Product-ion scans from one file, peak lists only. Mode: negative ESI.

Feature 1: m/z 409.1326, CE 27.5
(59.0137 7);(99.9259 36);(100.9337 15);(115.9206 37);(116.9285 98);(152.9956 11);(409.1326 100)

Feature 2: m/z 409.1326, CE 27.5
(99.9258 28);(100.9335 9);(115.9207 31);(116.9285 70);(139.1128 3);(152.9959 5);(241.2176 22);(409.1326 100)

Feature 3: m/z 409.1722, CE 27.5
(59.0138 100);(145.0296 16)

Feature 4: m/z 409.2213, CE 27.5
(152.9962 7);(181.1237 4);(199.1342 6);(221.1161 12);(227.1289 7);(249.1110 100)

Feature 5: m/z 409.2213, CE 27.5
(152.9962 7);(181.1237 4);(199.1342 6);(221.1161 12);(227.1289 7);(249.1110 100)

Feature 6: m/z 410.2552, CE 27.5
(61.9888 16);(78.9593 19);(94.0877 18);(107.0925 16);(116.9291 17);(152.9957 35);(218.2015 17);(242.2210 100);(340.0297 18)

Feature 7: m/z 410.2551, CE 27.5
(78.9592 16);(99.9256 20);(107.9961 12);(108.0300 11);(152.9959 16);(225.9385 12);(241.2185 17);(242.2209 100)

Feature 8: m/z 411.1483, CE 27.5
(78.9592 5);(96.9695 24);(99.9260 63);(100.9336 6);(114.9341 6);(115.9207 42);(116.9286 97);(201.1134 18);(257.0713 15);(271.0534 4)
(271.0854 5);(293.2133 14);(299.0812 16);(313.2388 25);(322.0526 26);(393.1426 5);(411.1487 100)

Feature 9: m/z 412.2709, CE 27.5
(50.5251 40);(56.4053 41);(56.7162 38);(58.1609 37);(61.9882 100);(67.1607 44);(69.8843 47);(190.4153 56)

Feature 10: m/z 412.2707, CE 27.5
(62.9182 76);(67.9440 76);(118.8995 90);(122.8967 92);(260.7102 89);(306.8497 100)

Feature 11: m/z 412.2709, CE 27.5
(59.9983 76);(68.1594 100);(75.4549 66);(75.7673 69);(112.4350 89);(209.4458 88);(309.6202 86);(320.1644 97)

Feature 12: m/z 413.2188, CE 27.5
(73.0294 100);(413.2130 5)

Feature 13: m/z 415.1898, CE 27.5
(59.0138 100);(61.9883 4);(143.0715 5)

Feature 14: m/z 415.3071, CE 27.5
(59.0138 100)

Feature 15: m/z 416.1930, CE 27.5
(72.0091 7);(147.0452 34);(164.0718 100)

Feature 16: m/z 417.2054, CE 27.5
(59.0138 100);(61.9883 18);(86.1030 9);(106.9554 10)

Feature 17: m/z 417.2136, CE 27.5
(59.0138 100)

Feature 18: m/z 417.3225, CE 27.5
(59.0138 100)

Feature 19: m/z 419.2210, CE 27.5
(59.0139 100);(209.2209 20);(257.2133 33);(374.2034 22)

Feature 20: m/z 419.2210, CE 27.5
(56.0378 41);(59.0138 100);(71.0137 51);(124.8906 46);(126.9006 60);(133.8640 51);(136.8531 50);(164.1376 54);(275.7852 47)

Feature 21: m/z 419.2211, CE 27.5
(59.0138 100);(59.6585 7);(63.0086 9);(71.4890 7);(86.7035 8);(359.2995 42)

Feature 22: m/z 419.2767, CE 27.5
(59.0138 100);(61.9883 85)

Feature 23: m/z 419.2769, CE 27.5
(59.0138 100);(61.9883 98)

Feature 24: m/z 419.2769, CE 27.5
(59.0138 100);(61.9883 89)

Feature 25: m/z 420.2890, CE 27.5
(59.0138 100)

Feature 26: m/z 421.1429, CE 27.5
(61.9883 100);(73.9579 22);(96.9601 36);(132.8764 25);(172.0146 30);(192.1841 27);(246.8258 31)

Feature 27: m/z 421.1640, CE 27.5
(59.0138 2);(82.0384 2);(85.0661 2);(160.0380 2);(361.1515 2);(421.1637 100)

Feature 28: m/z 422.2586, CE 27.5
(96.9600 97);(422.2589 100)

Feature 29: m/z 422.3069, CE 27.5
(163.1128 84);(246.1863 63);(422.3069 100)

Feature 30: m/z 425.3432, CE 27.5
(425.3431 100)

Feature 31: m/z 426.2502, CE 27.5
(56.0729 52);(159.0763 61);(168.1907 61);(209.1725 65);(238.7789 68);(258.1909 63);(344.9317 78);(354.1949 100)

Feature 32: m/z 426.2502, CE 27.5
(56.0729 52);(159.0763 61);(168.1907 61);(209.1725 65);(238.7789 68);(258.1909 63);(344.9317 78);(354.1949 100)

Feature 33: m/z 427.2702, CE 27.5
(59.0138 100)

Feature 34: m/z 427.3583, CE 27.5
(51.9551 1);(174.1812 1);(427.3583 100)

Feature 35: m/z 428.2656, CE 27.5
(63.4346 83);(66.3076 81);(68.2385 79);(92.2313 78);(106.4367 100);(234.7310 95);(257.9000 88)

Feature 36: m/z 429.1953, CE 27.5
(99.0088 71);(99.9260 5);(100.9336 54);(115.9207 100);(116.9286 8);(172.9543 7);(429.1956 36)

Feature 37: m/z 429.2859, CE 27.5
(59.0138 100)

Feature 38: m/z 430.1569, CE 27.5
(61.9883 100)

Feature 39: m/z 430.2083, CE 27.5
(59.0139 100);(140.0855 11);(195.8355 11);(298.8631 11);(430.2056 26)

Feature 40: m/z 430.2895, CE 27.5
(59.0138 100);(60.0171 10);(61.9883 17);(296.2309 6)

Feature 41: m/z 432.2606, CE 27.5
(59.0138 51);(60.0170 8);(61.0180 13);(61.9883 100);(78.9590 10);(152.9958 22)

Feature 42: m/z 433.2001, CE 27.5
(59.0138 32);(72.0003 5);(96.9595 7);(116.9932 6);(184.1985 6);(197.1183 26);(202.8805 6);(223.1359 6);(271.0605 9);(272.8520 6)
(309.0684 6);(379.2125 26);(433.1978 100)

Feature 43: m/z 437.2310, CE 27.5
(134.0578 3);(191.1653 3);(209.1189 7);(230.8946 3);(232.1173 3);(352.7249 4);(437.2318 100)

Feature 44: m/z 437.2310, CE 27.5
(134.0578 3);(191.1653 3);(209.1189 7);(230.8946 3);(232.1173 3);(352.7249 4);(437.2318 100)

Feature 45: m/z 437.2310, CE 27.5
(134.0578 3);(191.1653 3);(209.1189 7);(230.8946 3);(232.1173 3);(352.7249 4);(437.2318 100)

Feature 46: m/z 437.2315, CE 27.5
(51.9645 11);(59.0138 88);(61.9882 100);(78.9591 25);(156.1561 14);(207.7911 11);(317.3042 11);(378.0491 12)

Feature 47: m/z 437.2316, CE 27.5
(61.9885 11);(67.9499 9);(70.9878 7);(79.9576 10);(90.8693 7);(96.9600 73);(186.2079 9);(393.2407 14);(437.2261 100)

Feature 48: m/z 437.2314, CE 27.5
(61.9883 11);(90.9384 7);(95.0949 7);(99.1021 7);(227.1291 9);(237.9564 8);(301.1666 10);(399.9501 9);(420.1042 8);(437.2315 100)

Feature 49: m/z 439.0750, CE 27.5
(78.9590 10);(96.9600 100);(96.9695 44)

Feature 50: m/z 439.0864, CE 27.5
(78.9591 28);(96.9600 95);(96.9696 100);(439.0862 13)

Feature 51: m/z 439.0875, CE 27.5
(78.9590 29);(96.9600 36);(96.9695 100);(439.0861 12)

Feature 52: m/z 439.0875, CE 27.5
(78.9590 29);(96.9600 35);(96.9696 100);(439.0858 14)

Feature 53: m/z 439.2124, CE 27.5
(61.9883 100)

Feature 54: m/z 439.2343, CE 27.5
(59.0138 100);(287.1653 5)

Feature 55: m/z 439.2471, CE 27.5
(59.0138 28);(70.9386 10);(110.9854 17);(197.9711 11);(439.2464 100)

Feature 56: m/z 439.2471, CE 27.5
(50.0791 7);(76.9785 9);(265.7193 8);(333.7661 8);(344.0222 8);(359.8017 8);(439.2469 100)

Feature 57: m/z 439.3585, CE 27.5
(439.3587 100)

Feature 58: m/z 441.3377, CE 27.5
(395.3320 8);(423.3287 1);(441.3378 100)

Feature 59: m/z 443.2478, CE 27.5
(159.0849 5);(359.1540 100);(427.2161 55);(443.2484 25)

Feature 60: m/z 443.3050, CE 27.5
(59.0138 100)

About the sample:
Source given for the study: Astragalus membranaceus
Mass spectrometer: Q Exactive
Data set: Reference metabolome of Astragalus membranaceus, several tissues, redundant spectra removed
